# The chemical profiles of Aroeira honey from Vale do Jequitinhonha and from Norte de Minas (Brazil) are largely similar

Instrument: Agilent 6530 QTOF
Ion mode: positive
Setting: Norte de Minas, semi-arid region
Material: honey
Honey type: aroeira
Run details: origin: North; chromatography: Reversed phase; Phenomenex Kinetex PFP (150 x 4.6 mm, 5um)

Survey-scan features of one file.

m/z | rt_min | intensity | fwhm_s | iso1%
121.051 | 1.18 | 4.5e4 | 6 | 7
391.285 | 1.23 | 5.1e3 | 54 | -
106.065 | 1.29 | 8.3e3 | 3 | -
149.023 | 1.30 | 1.2e5 | 4 | 9
301.141 | 1.30 | 2.7e4 | 3 | 20
121.029 | 1.30 | 5.3e3 | 4 | -
922.010 | 1.31 | 4.0e4 | 8 | -
106.065 | 1.46 | 8.2e3 | 3 | -
122.096 | 1.46 | 4.5e3 | 3 | -
149.023 | 1.48 | 9.8e4 | 6 | 10
301.141 | 1.48 | 3.0e4 | 4 | 18
923.013 | 1.48 | 9.2e3 | 8 | -
381.144 | 1.51 | 4.8e3 | 54 | 29
106.065 | 1.61 | 9.7e3 | 3 | -
301.141 | 1.61 | 3.0e4 | 4 | 17
242.944 | 1.74 | 5.0e3 | 64 | -
106.065 | 1.77 | 7.6e3 | 4 | -
301.141 | 1.77 | 2.3e4 | 5 | -
116.976 | 1.95 | 6.7e3 | 60 | -
106.065 | 1.96 | 5.4e3 | 3 | -
102.943 | 2.08 | 7.1e3 | 6 | -
110.009 | 2.09 | 5.6e4 | 4 | -
182.962 | 2.09 | 5.5e4 | 3 | -
184.961 | 2.09 | 1.7e4 | 3 | 19
172.934 | 2.09 | 1.6e4 | 3 | -
183.964 | 2.09 | 1.5e4 | 2 | -
198.940 | 2.09 | 1.3e4 | 3 | 14
111.010 | 2.09 | 1.1e4 | 3 | -
120.954 | 2.09 | 9.2e3 | 6 | 13
174.931 | 2.09 | 9.1e3 | 3 | -
127.024 | 2.09 | 8.1e3 | 4 | -
112.007 | 2.09 | 8.1e3 | 4 | -
413.266 | 2.09 | 7.3e3 | 50 | 27
138.971 | 2.09 | 6.3e3 | 3 | -
108.962 | 2.09 | 6.0e3 | 3 | -
166.959 | 2.09 | 5.0e3 | 7 | -
214.916 | 2.09 | 4.8e3 | 3 | -
182.902 | 2.10 | 1.8e4 | 3 | -
169.894 | 2.10 | 9.6e3 | 4 | -
112.971 | 2.10 | 4.6e3 | 4 | -
101.977 | 2.11 | 5.1e3 | 5 | -
136.931 | 2.17 | 8.1e3 | 60 | -
118.920 | 2.19 | 6.1e3 | 51 | -
429.240 | 2.22 | 1.4e4 | 6 | -
106.065 | 2.23 | 4.7e3 | 3 | -
112.896 | 2.24 | 1.4e4 | 4 | -
274.873 | 2.24 | 9.2e3 | 2 | -
264.845 | 2.24 | 4.5e3 | 3 | -
122.925 | 2.25 | 2.0e4 | 3 | -
290.847 | 2.25 | 8.4e3 | 3 | -
114.893 | 2.25 | 8.4e3 | 4 | -
206.885 | 2.25 | 6.7e3 | 3 | -
317.115 | 2.25 | 1.5e4 | 4 | -
959.965 | 2.27 | 1.7e4 | 5 | 22
380.096 | 2.28 | 1.2e5 | 3 | 14
162.076 | 2.28 | 1.1e4 | 5 | 9
364.121 | 2.29 | 5.7e4 | 2 | 13
342.140 | 2.30 | 3.8e5 | 3 | 12
324.129 | 2.30 | 1.2e5 | 3 | 12
306.119 | 2.30 | 6.3e4 | 3 | 15
325.132 | 2.30 | 1.7e4 | 3 | -
110.071 | 2.30 | 9.5e3 | 5 | 7
288.109 | 2.30 | 8.0e3 | 4 | 15
300.119 | 2.31 | 2.5e4 | 5 | -
238.119 | 2.31 | 1.6e4 | 5 | 14
319.144 | 2.31 | 1.2e4 | 4 | 19
176.091 | 2.31 | 5.8e3 | 4 | 11
318.130 | 2.31 | 5.8e4 | 5 | -
206.103 | 2.31 | 3.3e4 | 3 | 10
504.193 | 2.31 | 3.2e4 | 4 | 22
480.183 | 2.31 | 2.5e4 | 11 | 23
282.109 | 2.31 | 1.3e4 | 4 | 15
188.092 | 2.31 | 5.8e3 | 4 | -
256.129 | 2.31 | 5.6e3 | 5 | -
224.113 | 2.31 | 5.2e3 | 3 | -
326.145 | 2.32 | 4.1e4 | 4 | 14
312.129 | 2.32 | 5.6e3 | 4 | 20
136.931 | 2.32 | 5.1e3 | 6 | -
156.076 | 2.33 | 4.8e3 | 7 | 10
121.051 | 2.34 | 5.2e3 | 7 | -
280.140 | 2.35 | 3.7e4 | 5 | 14
116.977 | 2.35 | 4.5e3 | 7 | -
265.023 | 2.36 | 8.8e3 | 3 | -
265.139 | 2.36 | 4.8e3 | 4 | -
266.161 | 2.37 | 4.1e5 | 3 | 11
296.134 | 2.37 | 1.6e4 | 6 | 15
219.019 | 2.37 | 1.0e4 | 3 | -
348.127 | 2.38 | 9.2e3 | 5 | 28
270.967 | 2.38 | 8.7e3 | 3 | -
234.098 | 2.39 | 9.7e4 | 6 | 10
308.135 | 2.39 | 3.7e4 | 4 | 17
332.146 | 2.39 | 1.6e4 | 4 | 13
252.107 | 2.39 | 1.4e4 | 4 | -
488.196 | 2.39 | 1.0e4 | 4 | -
348.129 | 2.39 | 9.9e3 | 4 | 26
144.066 | 2.39 | 8.8e3 | 5 | -
428.179 | 2.39 | 8.2e3 | 4 | 20
435.058 | 2.39 | 7.8e3 | 3 | -
508.164 | 2.39 | 7.8e3 | 3 | -
262.129 | 2.39 | 7.6e3 | 3 | -
458.186 | 2.39 | 7.3e3 | 4 | 18
174.076 | 2.39 | 6.8e3 | 5 | -
363.176 | 2.39 | 6.4e3 | 3 | 26
440.174 | 2.39 | 6.1e3 | 5 | 26
428.211 | 2.39 | 5.4e3 | 3 | -
244.118 | 2.39 | 5.2e3 | 3 | -
106.065 | 2.39 | 5.2e3 | 2 | -
494.199 | 2.40 | 1.1e5 | 3 | 22
130.050 | 2.40 | 4.5e4 | 3 | 7
149.023 | 2.40 | 4.5e4 | 3 | 11
200.045 | 2.40 | 3.5e4 | 5 | 18
158.997 | 2.40 | 2.6e4 | 4 | 4
174.969 | 2.40 | 1.9e4 | 3 | -
143.019 | 2.40 | 1.7e4 | 2 | -
922.009 | 2.40 | 1.6e4 | 3 | 23
385.093 | 2.40 | 1.2e4 | 4 | 12
290.124 | 2.40 | 1.1e4 | 5 | -
216.087 | 2.40 | 9.7e3 | 7 | -
470.187 | 2.40 | 8.9e3 | 4 | 35
462.172 | 2.40 | 8.5e3 | 10 | -
145.009 | 2.40 | 6.9e3 | 3 | -
220.082 | 2.40 | 6.9e3 | 5 | -
170.033 | 2.40 | 6.2e3 | 4 | -
247.040 | 2.40 | 5.7e3 | 3 | -
114.948 | 2.40 | 5.6e3 | 3 | -
201.007 | 2.40 | 5.5e3 | 7 | -
295.012 | 2.40 | 5.5e3 | 3 | -
220.116 | 2.40 | 5.4e3 | 4 | -
157.008 | 2.40 | 5.4e3 | 3 | -
186.970 | 2.40 | 5.2e3 | 3 | -
265.050 | 2.40 | 4.6e3 | 3 | -
156.073 | 2.40 | 4.6e3 | 3 | -
161.028 | 2.40 | 4.4e3 | 5 | -
250.092 | 2.41 | 6.1e4 | 3 | 8
281.071 | 2.41 | 3.7e4 | 7 | 17
232.082 | 2.41 | 1.5e4 | 4 | 16
486.182 | 2.41 | 1.4e4 | 9 | 26
383.114 | 2.41 | 1.1e4 | 3 | 15
414.160 | 2.41 | 7.5e3 | 4 | 24
293.085 | 2.41 | 6.1e3 | 3 | -
204.087 | 2.41 | 5.8e3 | 7 | -
268.103 | 2.41 | 4.8e3 | 3 | -
187.079 | 2.41 | 4.7e3 | 5 | -
656.252 | 2.41 | 4.4e3 | 3 | 30
203.053 | 2.42 | 2.1e5 | 5 | 7
362.097 | 2.42 | 1.6e5 | 2 | 27
533.155 | 2.42 | 3.9e4 | 2 | 37
371.100 | 2.42 | 1.8e4 | 2 | -
370.086 | 2.42 | 1.6e4 | 2 | 28
354.109 | 2.42 | 1.6e4 | 2 | 43
277.103 | 2.42 | 1.3e4 | 3 | -
709.199 | 2.42 | 6.2e3 | 2 | -
321.049 | 2.42 | 6.0e3 | 4 | -
295.114 | 2.42 | 5.8e3 | 4 | -
547.145 | 2.42 | 5.7e3 | 3 | -
277.001 | 2.42 | 5.6e3 | 3 | -
704.210 | 2.42 | 5.2e3 | 2 | 57
355.109 | 2.42 | 5.1e3 | 2 | 27
397.044 | 2.42 | 4.8e3 | 3 | -
452.127 | 2.42 | 4.7e3 | 3 | -
541.144 | 2.42 | 4.5e3 | 3 | -
443.124 | 2.42 | 2.6e4 | 2 | 32
259.093 | 2.42 | 2.2e4 | 4 | -
524.150 | 2.42 | 9.6e3 | 5 | -
614.183 | 2.42 | 6.9e3 | 2 | 62
451.110 | 2.42 | 4.8e3 | 2 | 31
191.039 | 2.44 | 2.1e4 | 7 | -
188.092 | 2.44 | 6.6e3 | 5 | -
182.034 | 2.45 | 8.1e3 | 4 | -
529.164 | 2.45 | 5.5e3 | 5 | -
255.097 | 2.45 | 4.5e3 | 7 | -
104.107 | 2.46 | 2.1e5 | 3 | 6
381.080 | 2.46 | 8.1e4 | 9 | 12
367.113 | 2.46 | 3.4e4 | 12 | 12
282.076 | 2.46 | 7.2e3 | 4 | 19
110.976 | 2.46 | 6.9e3 | 8 | -
329.085 | 2.46 | 6.6e3 | 5 | -
266.123 | 2.46 | 6.0e3 | 8 | 17
130.086 | 2.46 | 4.3e3 | 4 | -
347.096 | 2.47 | 1.9e5 | 4 | 13
509.148 | 2.47 | 1.2e5 | 4 | 21
309.130 | 2.47 | 3.6e4 | 5 | 13
363.070 | 2.47 | 2.3e4 | 4 | -
272.067 | 2.47 | 1.8e4 | 5 | 27
248.113 | 2.47 | 1.6e4 | 8 | 13
504.193 | 2.47 | 1.6e4 | 7 | 22
325.113 | 2.47 | 1.6e4 | 6 | 14
525.124 | 2.47 | 1.3e4 | 4 | 20
176.092 | 2.47 | 7.8e3 | 4 | -
180.086 | 2.47 | 4.4e3 | 6 | 19
145.050 | 2.47 | 5.9e4 | 6 | 7
291.119 | 2.47 | 3.5e4 | 8 | 14
273.108 | 2.47 | 2.6e4 | 7 | -
115.039 | 2.47 | 1.7e4 | 5 | 7
473.127 | 2.47 | 1.5e4 | 4 | 22
181.050 | 2.47 | 1.1e4 | 6 | -
353.092 | 2.47 | 1.0e4 | 5 | 32
111.045 | 2.47 | 1.0e4 | 7 | -
151.039 | 2.47 | 8.2e3 | 6 | -
170.997 | 2.47 | 7.8e3 | 4 | -
307.103 | 2.47 | 5.7e3 | 9 | -
360.151 | 2.48 | 3.2e4 | 9 | 15
235.061 | 2.48 | 9.4e3 | 5 | 16
163.060 | 2.48 | 9.4e3 | 10 | -
635.180 | 2.48 | 5.1e3 | 7 | 28
247.082 | 2.48 | 4.6e3 | 6 | -
189.055 | 2.48 | 4.4e3 | 5 | -
107.049 | 2.48 | 4.4e3 | 4 | -
127.039 | 2.49 | 1.4e5 | 7 | 7
289.093 | 2.49 | 2.5e4 | 6 | 17
241.071 | 2.49 | 1.9e4 | 6 | 11
223.061 | 2.49 | 9.8e3 | 6 | 18
193.050 | 2.49 | 9.5e3 | 6 | -
229.071 | 2.49 | 8.3e3 | 6 | -
225.082 | 2.49 | 7.9e3 | 6 | -
165.055 | 2.49 | 6.7e3 | 6 | -
135.044 | 2.49 | 5.9e3 | 6 | -
379.104 | 2.49 | 5.8e3 | 4 | 23
282.117 | 2.49 | 5.5e3 | 6 | -
757.241 | 2.49 | 5.5e3 | 5 | 41
163.040 | 2.49 | 5.0e3 | 6 | 19
125.023 | 2.49 | 4.7e3 | 5 | -
195.065 | 2.49 | 4.3e3 | 5 | -
433.135 | 2.50 | 9.0e4 | 4 | 20
109.029 | 2.50 | 5.8e4 | 7 | 9
415.124 | 2.50 | 3.5e4 | 4 | 23
271.082 | 2.50 | 3.4e4 | 6 | -
253.071 | 2.50 | 3.3e4 | 5 | 16
264.108 | 2.50 | 2.3e4 | 5 | 14
451.145 | 2.50 | 1.8e4 | 4 | 21
595.188 | 2.50 | 1.5e4 | 5 | 28
123.044 | 2.50 | 1.0e4 | 6 | 14
199.060 | 2.50 | 1.0e4 | 8 | -
397.114 | 2.50 | 8.9e3 | 4 | 23
207.065 | 2.50 | 7.1e3 | 5 | -
139.039 | 2.50 | 6.8e3 | 6 | -
567.192 | 2.50 | 6.2e3 | 3 | 27
177.055 | 2.50 | 6.2e3 | 6 | 15
246.097 | 2.50 | 5.9e3 | 6 | -
403.123 | 2.50 | 5.8e3 | 4 | 21
169.050 | 2.50 | 5.7e3 | 7 | -
491.138 | 2.50 | 5.1e3 | 8 | -
541.150 | 2.50 | 4.7e3 | 6 | -
729.245 | 2.50 | 4.6e3 | 4 | 31
577.177 | 2.51 | 2.5e4 | 5 | 28
739.229 | 2.51 | 9.1e3 | 5 | 36
149.059 | 2.51 | 4.8e3 | 6 | -
559.166 | 2.51 | 4.4e3 | 4 | -
707.221 | 2.52 | 1.1e4 | 5 | 30
276.109 | 2.52 | 6.4e3 | 4 | -
128.071 | 2.53 | 3.0e4 | 4 | 10
471.183 | 2.53 | 8.1e3 | 6 | 19
146.081 | 2.54 | 3.4e5 | 4 | 6
671.201 | 2.54 | 4.3e4 | 8 | 27
101.079 | 2.54 | 9.1e3 | 4 | -
995.306 | 2.54 | 8.1e3 | 5 | 48
833.253 | 2.55 | 1.3e4 | 7 | 41
292.087 | 2.57 | 2.1e4 | 3 | 16
328.107 | 2.57 | 2.0e4 | 4 | 15
365.107 | 2.58 | 9.1e5 | 13 | 14
244.065 | 2.58 | 1.4e4 | 4 | -
310.097 | 2.58 | 1.0e4 | 3 | 16
614.182 | 2.58 | 8.5e3 | 5 | 51
522.205 | 2.58 | 5.5e3 | 5 | -
414.154 | 2.58 | 4.9e3 | 3 | -
374.166 | 2.58 | 4.5e3 | 7 | -
274.076 | 2.58 | 4.3e3 | 4 | -
443.124 | 2.58 | 3.5e4 | 5 | 35
451.110 | 2.58 | 7.1e3 | 4 | 34
435.136 | 2.58 | 6.7e3 | 4 | 40
420.162 | 2.58 | 6.3e3 | 4 | -
363.092 | 2.58 | 5.1e3 | 3 | -
416.167 | 2.59 | 2.2e4 | 4 | 24
258.110 | 2.59 | 2.0e4 | 4 | -
277.090 | 2.59 | 1.7e4 | 3 | 14
695.207 | 2.59 | 1.2e4 | 7 | 57
160.097 | 2.59 | 8.6e3 | 3 | -
356.146 | 2.59 | 5.8e3 | 8 | 19
703.195 | 2.59 | 5.4e3 | 7 | 62
524.150 | 2.60 | 3.0e4 | 10 | 44
148.096 | 2.60 | 8.7e3 | 3 | -
851.264 | 2.61 | 1.2e4 | 8 | 34
532.137 | 2.61 | 6.2e3 | 9 | -
1020.327 | 2.61 | 5.7e3 | 5 | 94
118.086 | 2.62 | 1.3e5 | 4 | 6
776.234 | 2.62 | 3.5e4 | 5 | 62
1028.318 | 2.62 | 1.8e4 | 5 | 82
1036.305 | 2.62 | 1.2e4 | 4 | 86
784.220 | 2.62 | 1.1e4 | 6 | 75
1013.316 | 2.62 | 4.8e3 | 8 | 45
768.244 | 2.63 | 6.4e3 | 6 | 86
458.186 | 2.63 | 5.5e3 | 7 | 29
527.159 | 2.63 | 3.7e5 | 9 | 19
620.240 | 2.63 | 2.4e5 | 3 | 24
116.071 | 2.63 | 1.9e5 | 4 | 6
1031.327 | 2.63 | 8.5e3 | 4 | 49
516.162 | 2.63 | 5.6e3 | 10 | 56
543.132 | 2.64 | 2.3e4 | 8 | 23
296.126 | 2.64 | 1.2e4 | 6 | 19
1109.344 | 2.64 | 8.7e3 | 6 | 88
709.199 | 2.64 | 6.8e3 | 9 | -
525.151 | 2.64 | 6.7e3 | 10 | -
110.071 | 2.64 | 4.3e3 | 8 | -
782.292 | 2.65 | 1.7e4 | 4 | 31
865.247 | 2.65 | 4.9e3 | 9 | 78
857.260 | 2.66 | 1.5e4 | 4 | 69
335.095 | 2.66 | 1.4e4 | 5 | 18
705.184 | 2.66 | 6.9e3 | 4 | 32
1190.370 | 2.66 | 5.1e3 | 3 | 115
689.212 | 2.67 | 1.1e5 | 4 | 28
605.176 | 2.67 | 1.8e4 | 4 | 53
258.106 | 2.67 | 1.1e4 | 4 | -
938.287 | 2.67 | 8.0e3 | 3 | 90
613.162 | 2.67 | 4.8e3 | 3 | 49
353.092 | 2.68 | 1.9e4 | 4 | 26
439.142 | 2.68 | 1.2e4 | 3 | -
349.111 | 2.68 | 7.7e3 | 7 | -
686.202 | 2.68 | 7.7e3 | 3 | 63
288.108 | 2.68 | 6.3e3 | 5 | -
272.567 | 2.68 | 5.3e3 | 10 | -
414.149 | 2.68 | 5.0e3 | 4 | -
216.123 | 2.69 | 2.0e4 | 5 | 16
497.148 | 2.69 | 1.2e4 | 4 | 28
234.134 | 2.69 | 9.0e3 | 4 | -
409.131 | 2.69 | 6.4e3 | 2 | -
508.164 | 2.69 | 6.1e3 | 18 | -
378.175 | 2.69 | 1.7e4 | 4 | 35
168.066 | 2.69 | 1.3e4 | 3 | -
326.135 | 2.69 | 9.2e3 | 3 | 26
468.171 | 2.69 | 8.5e3 | 6 | -
396.186 | 2.69 | 7.8e3 | 5 | 19
128.071 | 2.70 | 3.3e4 | 9 | 8
272.065 | 2.70 | 2.7e4 | 9 | -
559.096 | 2.70 | 6.4e3 | 9 | 20
263.060 | 2.70 | 6.0e3 | 11 | 21
277.000 | 2.70 | 5.3e3 | 14 | -
216.979 | 2.70 | 5.1e3 | 16 | -
340.151 | 2.70 | 4.9e3 | 2 | -
260.114 | 2.71 | 7.5e5 | 8 | 13
138.055 | 2.71 | 4.5e5 | 3 | 7
278.124 | 2.71 | 2.3e5 | 8 | 12
242.102 | 2.71 | 3.7e4 | 8 | 16
232.119 | 2.71 | 3.1e4 | 8 | 13
214.107 | 2.71 | 2.0e4 | 8 | 12
160.037 | 2.71 | 1.1e4 | 3 | -
116.047 | 2.71 | 5.2e3 | 2 | -
349.072 | 2.71 | 5.1e3 | 16 | -
354.105 | 2.71 | 4.4e3 | 9 | 34
362.097 | 2.72 | 2.5e4 | 9 | 28
300.106 | 2.72 | 2.5e4 | 5 | 13
162.112 | 2.72 | 2.4e4 | 4 | 11
191.039 | 2.72 | 1.7e4 | 14 | 19
363.092 | 2.72 | 4.9e3 | 6 | 22
130.086 | 2.72 | 4.5e3 | 4 | -
547.145 | 2.73 | 5.5e3 | 15 | 25
259.040 | 2.73 | 4.9e3 | 17 | -
281.071 | 2.74 | 1.6e4 | 10 | 27
200.044 | 2.74 | 7.9e3 | 12 | 18
155.020 | 2.74 | 5.3e3 | 16 | 20
707.220 | 2.74 | 4.4e3 | 7 | -
143.019 | 2.74 | 4.4e3 | 16 | -
385.092 | 2.75 | 5.4e3 | 16 | 17
201.007 | 2.75 | 4.6e3 | 16 | -
182.034 | 2.76 | 8.0e3 | 13 | -
186.969 | 2.76 | 7.5e3 | 17 | -
170.996 | 2.77 | 8.2e3 | 19 | -
158.996 | 2.77 | 6.5e3 | 20 | -
174.969 | 2.79 | 4.5e3 | 20 | -
286.092 | 2.79 | 4.3e3 | 18 | -
110.975 | 2.79 | 1.3e4 | 31 | -
292.139 | 2.80 | 1.3e4 | 10 | 21
233.063 | 2.83 | 3.3e4 | 6 | 8
111.044 | 2.83 | 7.6e3 | 8 | -
296.076 | 2.83 | 5.4e3 | 6 | 34
189.008 | 2.83 | 4.4e3 | 6 | -
157.008 | 2.84 | 6.0e3 | 23 | -
395.115 | 2.86 | 1.8e4 | 9 | 17
541.174 | 2.86 | 1.1e4 | 18 | 26
440.176 | 2.87 | 2.1e4 | 12 | 19
381.138 | 2.87 | 5.6e3 | 43 | -
379.121 | 2.88 | 1.1e5 | 16 | 14
217.068 | 2.88 | 1.3e4 | 20 | 11
363.088 | 2.89 | 1.1e4 | 8 | 17
422.166 | 2.89 | 6.0e3 | 14 | 28
347.095 | 2.90 | 5.1e4 | 26 | -
236.149 | 2.91 | 5.6e3 | 7 | -
270.967 | 2.91 | 4.5e3 | 24 | -
108.045 | 2.93 | 2.4e4 | 8 | 11
144.102 | 2.95 | 3.7e4 | 5 | 8
348.099 | 2.95 | 7.8e3 | 19 | -
435.057 | 2.95 | 4.6e3 | 23 | 25
296.124 | 2.96 | 4.9e3 | 12 | 21
126.055 | 2.96 | 7.4e3 | 8 | -
345.079 | 2.97 | 4.6e3 | 7 | -
150.027 | 2.99 | 5.6e3 | 7 | -
126.091 | 2.99 | 4.7e3 | 6 | -
106.065 | 3.00 | 6.5e3 | 7 | 12
118.086 | 3.01 | 5.6e3 | 7 | -
317.085 | 3.03 | 6.7e3 | 6 | -
317.121 | 3.03 | 5.9e3 | 5 | -
